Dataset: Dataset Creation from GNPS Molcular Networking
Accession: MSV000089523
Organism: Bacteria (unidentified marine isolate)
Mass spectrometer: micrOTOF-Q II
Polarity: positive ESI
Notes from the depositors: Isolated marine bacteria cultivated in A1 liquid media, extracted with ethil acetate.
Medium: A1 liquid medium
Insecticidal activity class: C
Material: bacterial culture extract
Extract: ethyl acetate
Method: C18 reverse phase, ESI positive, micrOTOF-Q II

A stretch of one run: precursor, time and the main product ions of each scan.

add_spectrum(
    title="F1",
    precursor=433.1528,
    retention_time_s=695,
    mzs=np.array([118.0586, 130.0618, 131.0690, 268.1108, 276.1051, 297.1212, 300.1245, 302.1094, 387.0987, 413.1560, 415.1540, 431.2108, 431.3094, 433.1517]),
    intensities=np.array([5, 18, 4, 4, 7, 4, 4, 4, 4, 4, 5, 9, 15, 100])
)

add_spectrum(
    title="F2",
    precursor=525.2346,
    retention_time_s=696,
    mzs=np.array([282.0771, 284.1368, 301.1023, 316.0860, 317.1105, 328.0889, 353.1321, 366.1298, 390.1324, 462.1469, 507.2187, 522.3079, 523.2220, 525.2355]),
    intensities=np.array([1, 1, 2, 1, 2, 2, 1, 2, 1, 2, 2, 2, 8, 100])
)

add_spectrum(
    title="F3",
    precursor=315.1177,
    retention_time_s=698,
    mzs=np.array([91.0502, 103.0531, 109.0607, 118.0428, 120.0454, 130.0605, 133.0518, 135.0552, 275.0533, 296.1134, 298.1048, 313.0952, 313.2259, 315.1185]),
    intensities=np.array([2, 2, 2, 2, 2, 2, 2, 2, 2, 2, 2, 2, 2, 100])
)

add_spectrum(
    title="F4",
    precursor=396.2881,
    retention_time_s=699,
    mzs=np.array([98.0928, 105.0663, 117.0682, 122.0939, 130.0644, 143.0739, 266.1031, 269.1538, 270.1612, 377.2795, 378.2028, 380.1236, 394.1945, 396.2881]),
    intensities=np.array([8, 2, 3, 3, 3, 2, 3, 4, 2, 3, 3, 3, 6, 100])
)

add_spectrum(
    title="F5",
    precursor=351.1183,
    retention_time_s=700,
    mzs=np.array([91.0512, 95.0580, 97.0691, 103.0517, 109.0752, 123.0879, 130.0618, 271.1417, 272.1508, 273.1551, 291.1145, 292.1171, 334.1437, 351.1184]),
    intensities=np.array([4, 5, 4, 6, 6, 8, 7, 4, 20, 2, 11, 3, 2, 100])
)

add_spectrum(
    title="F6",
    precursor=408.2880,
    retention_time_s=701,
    mzs=np.array([98.0920, 107.0857, 109.0857, 126.1215, 150.1267, 366.2687, 367.2857, 380.2578, 382.2818, 393.2700, 394.2696, 395.2791, 406.2290, 408.2873]),
    intensities=np.array([71, 3, 3, 3, 3, 10, 3, 4, 3, 3, 14, 19, 3, 100])
)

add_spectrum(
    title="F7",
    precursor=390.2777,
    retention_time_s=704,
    mzs=np.array([109.0902, 117.0535, 120.0784, 122.0940, 130.0644, 145.0656, 300.1354, 307.1100, 372.1625, 373.2213, 374.2549, 388.1071, 388.1762, 390.2762]),
    intensities=np.array([1, 1, 11, 2, 2, 1, 1, 1, 1, 2, 1, 2, 2, 100])
)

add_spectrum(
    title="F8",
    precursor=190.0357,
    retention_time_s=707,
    mzs=np.array([97.0602, 104.0620, 105.0642, 106.9921, 108.0149, 114.0435, 115.0416, 117.0567, 124.1124, 127.0435, 130.0672, 132.0000, 159.0111, 171.0711]),
    intensities=np.array([20, 31, 18, 52, 23, 27, 42, 46, 21, 28, 19, 100, 44, 18])
)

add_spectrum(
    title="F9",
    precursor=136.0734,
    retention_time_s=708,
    mzs=np.array([91.0546, 92.0625, 94.0572, 117.0464, 118.0661, 120.0385]),
    intensities=np.array([48, 12, 44, 64, 100, 18])
)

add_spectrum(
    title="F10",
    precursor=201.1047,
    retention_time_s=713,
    mzs=np.array([89.0367, 91.0490, 103.0491, 105.0673, 107.0453, 115.0500, 117.0550, 118.0445, 119.0427, 120.0424, 131.0510, 132.0564, 133.0538, 201.1042]),
    intensities=np.array([20, 30, 62, 49, 58, 39, 45, 47, 42, 100, 16, 18, 19, 28])
)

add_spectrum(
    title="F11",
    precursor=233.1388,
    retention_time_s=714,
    mzs=np.array([91.0515, 97.0703, 98.0645, 102.0349, 103.0511, 105.0620, 106.0551, 114.0348, 115.0472, 117.0562, 121.0656, 131.0683, 134.0142, 156.0996]),
    intensities=np.array([46, 27, 29, 80, 100, 45, 28, 56, 51, 33, 65, 36, 94, 28])
)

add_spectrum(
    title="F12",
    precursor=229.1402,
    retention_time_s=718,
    mzs=np.array([94.0629, 95.0560, 96.0662, 105.0348, 107.0492, 108.0524, 115.0475, 121.0747, 122.0819, 123.0892, 124.0937, 135.0936, 229.1412]),
    intensities=np.array([4, 11, 5, 5, 100, 8, 3, 52, 71, 28, 2, 4, 6])
)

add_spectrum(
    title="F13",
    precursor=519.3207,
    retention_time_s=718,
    mzs=np.array([270.0757, 288.0869, 289.1065, 297.1336, 300.0829, 344.0762, 446.1812, 474.3074, 483.2939, 501.3194, 502.3091, 516.3724, 517.2393, 519.3196]),
    intensities=np.array([5, 7, 2, 2, 2, 3, 2, 4, 2, 3, 5, 2, 6, 100])
)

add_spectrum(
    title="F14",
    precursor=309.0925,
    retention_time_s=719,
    mzs=np.array([91.0460, 96.0739, 143.0681, 263.0793, 264.0815, 265.1249, 281.0919, 282.0982, 283.0941, 291.0777, 292.0908, 293.0783, 293.1706, 307.1013]),
    intensities=np.array([4, 3, 4, 100, 22, 3, 71, 11, 6, 23, 7, 4, 4, 11])
)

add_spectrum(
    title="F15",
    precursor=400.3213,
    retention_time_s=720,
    mzs=np.array([98.0926, 105.0601, 109.0928, 115.0527, 283.0975, 284.1042, 292.0912, 370.3050, 381.1230, 382.3302, 383.1281, 398.1566, 398.3175, 400.3215]),
    intensities=np.array([11, 4, 3, 2, 3, 3, 3, 12, 3, 2, 3, 3, 3, 100])
)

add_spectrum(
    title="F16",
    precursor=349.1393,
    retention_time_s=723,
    mzs=np.array([109.0709, 123.0852, 130.0662, 270.1664, 271.1088, 271.1762, 289.1291, 290.0822, 303.0444, 315.0975, 331.1729, 333.1085, 347.1569, 349.1354]),
    intensities=np.array([13, 8, 6, 16, 5, 7, 6, 5, 5, 6, 5, 6, 7, 100])
)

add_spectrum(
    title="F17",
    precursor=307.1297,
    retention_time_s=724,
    mzs=np.array([103.0511, 104.0599, 105.0686, 106.0743, 106.9952, 109.0746, 110.0765, 123.0894, 124.0943, 263.0834, 281.0945, 292.1036, 305.1165, 307.1293]),
    intensities=np.array([4, 14, 20, 2, 5, 36, 2, 2, 1, 2, 2, 1, 2, 100])
)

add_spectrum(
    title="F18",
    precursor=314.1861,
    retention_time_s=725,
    mzs=np.array([111.0267, 121.0699, 130.0630, 268.1711, 269.1300, 277.0988, 278.1014, 286.1851, 295.1445, 296.1371, 297.1467, 299.0613, 312.1565, 314.1818]),
    intensities=np.array([8, 13, 16, 9, 5, 17, 10, 16, 6, 16, 6, 6, 5, 100])
)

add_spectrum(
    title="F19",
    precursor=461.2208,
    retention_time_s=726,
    mzs=np.array([130.0583, 284.1133, 285.1290, 299.1150, 301.0901, 313.1306, 318.1272, 325.0689, 326.2029, 334.1665, 416.1460, 442.1749, 459.1834, 459.2905]),
    intensities=np.array([65, 40, 59, 39, 47, 49, 53, 40, 39, 36, 35, 49, 100, 71])
)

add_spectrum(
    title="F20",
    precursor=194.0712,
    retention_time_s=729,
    mzs=np.array([100.0749, 106.9977, 108.0012, 108.9929, 114.0921, 115.0979, 124.0210, 146.0629, 147.0677, 148.0578]),
    intensities=np.array([5, 95, 5, 9, 16, 2, 4, 100, 7, 3])
)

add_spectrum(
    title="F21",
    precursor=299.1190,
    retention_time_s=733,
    mzs=np.array([128.0476, 130.0639, 131.0767, 143.0734, 154.0677, 254.0920, 256.0943, 268.0974, 269.1048, 270.1235, 271.1259, 272.1236, 283.1266, 299.1187]),
    intensities=np.array([2, 18, 2, 4, 3, 4, 3, 2, 7, 2, 11, 3, 2, 100])
)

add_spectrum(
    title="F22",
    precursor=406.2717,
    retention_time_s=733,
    mzs=np.array([95.0730, 105.0662, 107.0021, 120.0877, 130.0634, 136.0705, 156.0754, 265.1706, 269.1972, 278.0516, 376.2238, 390.2503, 404.2551, 406.2705]),
    intensities=np.array([1, 2, 2, 2, 4, 1, 1, 1, 1, 3, 1, 5, 3, 100])
)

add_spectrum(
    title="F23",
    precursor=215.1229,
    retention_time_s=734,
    mzs=np.array([94.0474, 95.0795, 102.0395, 103.0432, 105.0636, 110.0458, 111.0527, 121.0691, 126.0491, 128.0663, 132.9903, 133.0647, 143.0776, 167.0676]),
    intensities=np.array([50, 25, 27, 32, 47, 30, 100, 69, 32, 32, 41, 27, 34, 26])
)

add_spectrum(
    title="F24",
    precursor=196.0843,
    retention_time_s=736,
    mzs=np.array([91.0521, 98.0546, 106.9969, 108.0037, 108.9920, 111.0103, 114.0939, 123.1154, 127.9700, 146.0630, 147.0667, 148.0569, 149.1063, 153.9763]),
    intensities=np.array([6, 4, 100, 10, 19, 4, 7, 3, 3, 75, 11, 10, 3, 6])
)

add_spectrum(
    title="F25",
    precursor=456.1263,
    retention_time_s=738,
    mzs=np.array([91.0505, 95.0550, 96.0636, 106.9970, 120.0782, 122.0852, 123.0894, 124.0980, 155.0596, 295.0454, 377.1461, 396.1236, 454.1475, 456.1257]),
    intensities=np.array([3, 3, 2, 2, 1, 1, 7, 4, 2, 3, 1, 3, 1, 100])
)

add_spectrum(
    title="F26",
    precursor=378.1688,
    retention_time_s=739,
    mzs=np.array([121.0279, 130.0628, 144.0781, 246.0940, 248.1022, 274.0849, 275.0851, 292.0956, 293.1028, 307.1414, 331.1677, 360.1474, 376.1897, 378.1685]),
    intensities=np.array([3, 3, 1, 3, 1, 21, 3, 19, 3, 1, 1, 1, 1, 100])
)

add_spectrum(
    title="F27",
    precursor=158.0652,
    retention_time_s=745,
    mzs=np.array([85.0547, 102.0387, 103.0498, 128.0482, 130.0712]),
    intensities=np.array([18, 61, 47, 86, 100])
)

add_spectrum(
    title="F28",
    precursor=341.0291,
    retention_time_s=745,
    mzs=np.array([96.0614, 97.0693, 102.0465, 106.9958, 110.9418, 123.0867, 146.0538, 155.0742, 261.0510, 269.1806, 275.0944, 294.0369, 339.1760, 341.0321]),
    intensities=np.array([9, 9, 14, 7, 10, 25, 8, 8, 18, 8, 9, 12, 15, 100])
)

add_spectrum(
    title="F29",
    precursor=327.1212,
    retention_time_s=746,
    mzs=np.array([91.0533, 129.0585, 130.0663, 267.1238, 269.1084, 292.0909, 292.1906, 294.1046, 299.1984, 309.1101, 310.0360, 325.0597, 325.2375, 327.1193]),
    intensities=np.array([20, 14, 32, 17, 20, 15, 13, 24, 13, 23, 70, 30, 98, 100])
)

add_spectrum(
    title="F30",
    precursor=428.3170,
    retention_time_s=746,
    mzs=np.array([98.0932, 121.0623, 130.0631, 158.0941, 272.0703, 283.1364, 296.1297, 301.1383, 386.3499, 396.3815, 410.3142, 412.3142, 426.3302, 428.3133]),
    intensities=np.array([6, 4, 4, 3, 13, 6, 6, 6, 8, 3, 3, 5, 60, 100])
)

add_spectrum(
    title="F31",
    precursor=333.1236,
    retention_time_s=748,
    mzs=np.array([97.0575, 103.0474, 110.0593, 112.0440, 120.0447, 128.0483, 129.0528, 130.0591, 285.0794, 286.0938, 289.1327, 314.2022, 331.1354, 333.1243]),
    intensities=np.array([3, 4, 54, 4, 3, 5, 5, 5, 4, 3, 4, 3, 4, 100])
)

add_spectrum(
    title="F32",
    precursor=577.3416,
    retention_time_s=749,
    mzs=np.array([110.0683, 122.0655, 123.0807, 124.0869, 277.2117, 282.1097, 283.1201, 295.0673, 394.3091, 395.3091, 428.1881, 559.3322, 560.3295, 575.2994]),
    intensities=np.array([44, 20, 26, 26, 39, 20, 19, 23, 79, 46, 21, 100, 25, 49])
)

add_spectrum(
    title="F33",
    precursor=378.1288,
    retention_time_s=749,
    mzs=np.array([91.0525, 106.9976, 112.0734, 128.0588, 130.0721, 146.0534, 274.0768, 283.1220, 296.1043, 341.1052, 343.1548, 359.1519, 360.1358, 376.1463]),
    intensities=np.array([69, 81, 48, 48, 100, 83, 90, 61, 55, 70, 61, 66, 55, 83])
)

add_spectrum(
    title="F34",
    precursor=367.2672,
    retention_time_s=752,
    mzs=np.array([105.0312, 146.0561, 265.1835, 279.1198, 282.1119, 308.1198, 313.1910, 322.1687, 327.1229, 333.2100, 349.1581, 350.1286, 351.2394, 365.1420]),
    intensities=np.array([48, 51, 62, 45, 43, 43, 45, 63, 64, 68, 47, 60, 47, 100])
)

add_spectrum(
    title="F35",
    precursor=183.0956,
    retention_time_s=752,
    mzs=np.array([89.0207, 93.0439, 95.0398, 97.0071, 104.0397, 105.0623, 107.0507, 109.0997, 113.0728, 125.0711, 126.0327, 137.0972, 138.9943, 164.1334]),
    intensities=np.array([26, 28, 24, 38, 28, 61, 100, 74, 29, 61, 28, 60, 20, 22])
)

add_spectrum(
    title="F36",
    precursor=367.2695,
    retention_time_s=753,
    mzs=np.array([94.0624, 110.0551, 121.0713, 126.0891, 130.0561, 262.0988, 273.1064, 309.0929, 321.1139, 324.0992, 349.1367, 350.1321, 352.0954, 365.1712]),
    intensities=np.array([41, 43, 46, 29, 53, 29, 33, 31, 53, 40, 33, 40, 41, 100])
)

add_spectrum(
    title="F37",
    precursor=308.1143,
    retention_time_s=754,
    mzs=np.array([101.0565, 105.0735, 107.0479, 115.0480, 117.0736, 125.0041, 143.0704, 249.0949, 267.1143, 274.1162, 276.0736, 289.0941, 290.0948, 308.1188]),
    intensities=np.array([34, 8, 5, 10, 6, 5, 6, 4, 4, 5, 6, 16, 5, 100])
)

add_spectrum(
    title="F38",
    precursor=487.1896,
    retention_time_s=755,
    mzs=np.array([91.0486, 113.0673, 143.0627, 146.0573, 285.1128, 309.1250, 385.1199, 397.1775, 404.1090, 405.1111, 407.1268, 468.1909, 485.1723, 487.1866]),
    intensities=np.array([5, 8, 5, 4, 5, 6, 6, 7, 16, 5, 5, 6, 13, 100])
)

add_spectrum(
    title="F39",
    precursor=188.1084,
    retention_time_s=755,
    mzs=np.array([91.0453, 97.0080, 97.0936, 99.0068, 102.0457, 104.0611, 110.0582, 115.0507, 117.0588, 128.0724, 129.0396, 130.1617, 133.0448, 145.0769]),
    intensities=np.array([50, 25, 20, 11, 24, 20, 100, 39, 49, 14, 11, 30, 18, 55])
)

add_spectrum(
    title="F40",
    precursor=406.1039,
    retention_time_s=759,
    mzs=np.array([95.0591, 96.0662, 130.0643, 144.0426, 259.1118, 262.1065, 279.0229, 327.1431, 346.0886, 347.1791, 354.2953, 387.1995, 404.2479, 406.1085]),
    intensities=np.array([4, 9, 8, 19, 3, 3, 3, 10, 4, 4, 4, 4, 7, 100])
)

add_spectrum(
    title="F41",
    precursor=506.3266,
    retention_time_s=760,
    mzs=np.array([265.0931, 282.1191, 296.1617, 305.1496, 342.1232, 390.2398, 460.1780, 486.2242, 487.1694, 488.1557, 488.2986, 490.1618, 504.1977, 506.3257]),
    intensities=np.array([3, 3, 3, 3, 3, 3, 3, 3, 4, 3, 8, 3, 11, 100])
)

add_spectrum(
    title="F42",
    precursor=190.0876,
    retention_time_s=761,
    mzs=np.array([89.0335, 91.0526, 97.0102, 101.0206, 103.0521, 105.0640, 108.0017, 115.0464, 121.0063, 122.0114, 128.0497, 129.0511, 131.0556, 134.0163]),
    intensities=np.array([36, 26, 12, 16, 100, 12, 37, 27, 53, 13, 14, 13, 11, 39])
)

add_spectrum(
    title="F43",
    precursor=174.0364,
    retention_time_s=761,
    mzs=np.array([100.0708, 101.0740, 101.8758, 103.0385, 104.0553, 112.0298, 113.9750, 115.0510, 117.0567, 126.0692, 129.9481, 130.0702, 143.0678, 174.0375]),
    intensities=np.array([100, 31, 4, 24, 8, 13, 7, 42, 21, 13, 10, 18, 30, 23])
)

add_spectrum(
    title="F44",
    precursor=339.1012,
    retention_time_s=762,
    mzs=np.array([106.9983, 108.0471, 111.0599, 116.0489, 124.0734, 130.0648, 131.0696, 259.1277, 261.1166, 279.0998, 311.0692, 321.1342, 337.1528, 339.1019]),
    intensities=np.array([3, 2, 2, 3, 2, 4, 2, 10, 2, 10, 5, 3, 3, 100])
)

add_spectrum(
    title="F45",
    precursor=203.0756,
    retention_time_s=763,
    mzs=np.array([89.0289, 91.0504, 96.0688, 102.0428, 103.0457, 115.0596, 116.0524, 119.0300, 120.0485, 126.0476, 131.0845, 132.0779, 134.0522, 144.0442]),
    intensities=np.array([46, 71, 39, 78, 29, 53, 100, 28, 34, 39, 27, 28, 42, 42])
)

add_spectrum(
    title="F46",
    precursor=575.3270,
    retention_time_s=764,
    mzs=np.array([105.0620, 110.0636, 122.0670, 123.0718, 124.0792, 253.0972, 282.1007, 283.1147, 323.1147, 396.3251, 429.2086, 559.3235, 560.3209, 573.2409]),
    intensities=np.array([18, 16, 16, 22, 20, 11, 13, 25, 9, 52, 10, 100, 11, 23])
)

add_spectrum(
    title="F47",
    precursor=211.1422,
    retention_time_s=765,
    mzs=np.array([91.0551, 92.0743, 97.0653, 99.0490, 100.0668, 106.0737, 110.0555, 114.0245, 114.0967, 115.0496, 117.0558, 135.0659, 136.0394, 170.1233]),
    intensities=np.array([48, 26, 30, 29, 31, 40, 26, 28, 84, 100, 28, 39, 35, 30])
)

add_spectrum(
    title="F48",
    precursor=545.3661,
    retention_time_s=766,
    mzs=np.array([98.0926, 304.0869, 396.3217, 398.3395, 399.3443, 400.3513, 529.2731, 542.3700, 543.1799, 543.3430, 545.3706]),
    intensities=np.array([6, 3, 3, 100, 36, 4, 2, 2, 3, 4, 79])
)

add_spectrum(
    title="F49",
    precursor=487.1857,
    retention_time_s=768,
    mzs=np.array([95.0588, 96.0717, 97.0663, 106.9975, 116.0144, 124.0969, 143.0762, 263.0659, 264.0693, 285.1303, 329.1426, 374.1352, 485.2246, 487.1848]),
    intensities=np.array([3, 2, 2, 3, 2, 4, 1, 6, 2, 4, 2, 1, 2, 100])
)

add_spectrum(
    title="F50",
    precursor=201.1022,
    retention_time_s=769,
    mzs=np.array([101.0749, 102.0477, 103.0531, 105.0656, 107.1016, 117.0517, 118.0441, 119.0486, 120.0379, 126.0817, 131.0493, 132.0404, 133.0458, 157.0774]),
    intensities=np.array([40, 68, 100, 87, 58, 59, 41, 70, 51, 40, 40, 85, 49, 50])
)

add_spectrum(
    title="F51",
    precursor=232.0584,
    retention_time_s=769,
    mzs=np.array([103.0524, 104.0550, 105.0788, 106.0813, 107.0780, 116.0593, 117.0465, 120.0388, 122.0382, 128.0568, 130.0330, 135.0880, 145.0381, 146.0434]),
    intensities=np.array([61, 37, 62, 54, 40, 29, 33, 40, 30, 100, 44, 46, 88, 29])
)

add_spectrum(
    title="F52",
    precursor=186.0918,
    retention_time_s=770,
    mzs=np.array([102.0413, 103.0473, 110.0598, 112.0232, 115.0507, 116.0731, 117.0636, 118.9740, 119.0827, 127.0418, 129.0601, 130.0668, 144.0472, 160.1031]),
    intensities=np.array([100, 73, 31, 24, 52, 30, 30, 26, 20, 93, 40, 51, 23, 21])
)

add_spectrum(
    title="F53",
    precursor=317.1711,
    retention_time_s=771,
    mzs=np.array([95.0566, 96.0682, 106.9976, 109.0746, 110.0834, 123.0895, 124.0968, 125.1063, 137.1019, 138.1148, 152.1290, 181.1368, 257.1671, 317.1717]),
    intensities=np.array([2, 1, 3, 7, 17, 4, 5, 1, 1, 2, 1, 1, 3, 100])
)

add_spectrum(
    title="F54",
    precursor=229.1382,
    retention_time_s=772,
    mzs=np.array([91.0572, 93.0532, 107.0492, 118.0700, 121.0729, 122.0501, 132.0716, 135.0890, 152.0099, 154.0697, 156.1034, 158.0564, 219.1031, 229.1363]),
    intensities=np.array([35, 39, 100, 32, 35, 34, 64, 65, 31, 33, 52, 52, 31, 31])
)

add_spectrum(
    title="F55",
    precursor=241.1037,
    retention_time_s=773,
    mzs=np.array([104.0474, 113.0410, 115.0571, 116.0511, 117.0634, 129.0488, 130.0629, 140.0488, 141.0540, 167.0700, 169.0850, 181.0743, 211.0889, 223.0839]),
    intensities=np.array([5, 12, 34, 16, 6, 5, 13, 100, 18, 15, 15, 11, 8, 9])
)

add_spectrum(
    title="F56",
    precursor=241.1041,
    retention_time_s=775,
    mzs=np.array([105.0425, 113.0390, 115.0545, 116.0578, 117.0700, 121.0733, 128.0586, 130.0715, 140.0506, 141.0584, 145.0656, 152.0601, 167.0621, 169.0765]),
    intensities=np.array([4, 13, 64, 10, 12, 4, 4, 5, 100, 13, 6, 6, 14, 16])
)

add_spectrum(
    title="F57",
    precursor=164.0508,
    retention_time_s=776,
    mzs=np.array([91.0549, 104.8751, 105.0675, 106.0651, 108.0427, 109.0491, 115.0423, 117.0646, 118.0645, 122.0613, 147.1052, 148.0867]),
    intensities=np.array([11, 14, 100, 27, 29, 23, 27, 27, 17, 15, 20, 21])
)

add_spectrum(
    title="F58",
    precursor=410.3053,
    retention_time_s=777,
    mzs=np.array([91.0491, 98.0911, 99.0974, 130.0604, 150.1274, 325.1321, 338.1404, 382.3201, 392.2840, 394.1530, 394.2888, 396.1113, 408.2955, 410.3063]),
    intensities=np.array([1, 7, 2, 3, 1, 1, 1, 1, 1, 1, 2, 1, 3, 100])
)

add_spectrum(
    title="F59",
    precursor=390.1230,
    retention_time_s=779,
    mzs=np.array([98.0910, 106.9928, 118.0632, 130.0623, 261.1019, 271.1052, 275.1587, 331.1602, 343.1576, 371.2230, 373.1577, 388.1069, 388.2347, 390.1234]),
    intensities=np.array([30, 27, 24, 39, 23, 23, 19, 28, 23, 21, 25, 21, 34, 100])
)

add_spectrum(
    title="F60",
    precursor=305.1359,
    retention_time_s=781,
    mzs=np.array([103.0519, 105.0643, 110.1066, 111.0463, 112.0703, 115.0484, 146.0622, 158.0584, 174.0715, 259.1172, 262.0930, 287.1308, 289.0970, 303.1806]),
    intensities=np.array([25, 100, 21, 28, 41, 38, 50, 72, 18, 19, 18, 22, 25, 37])
)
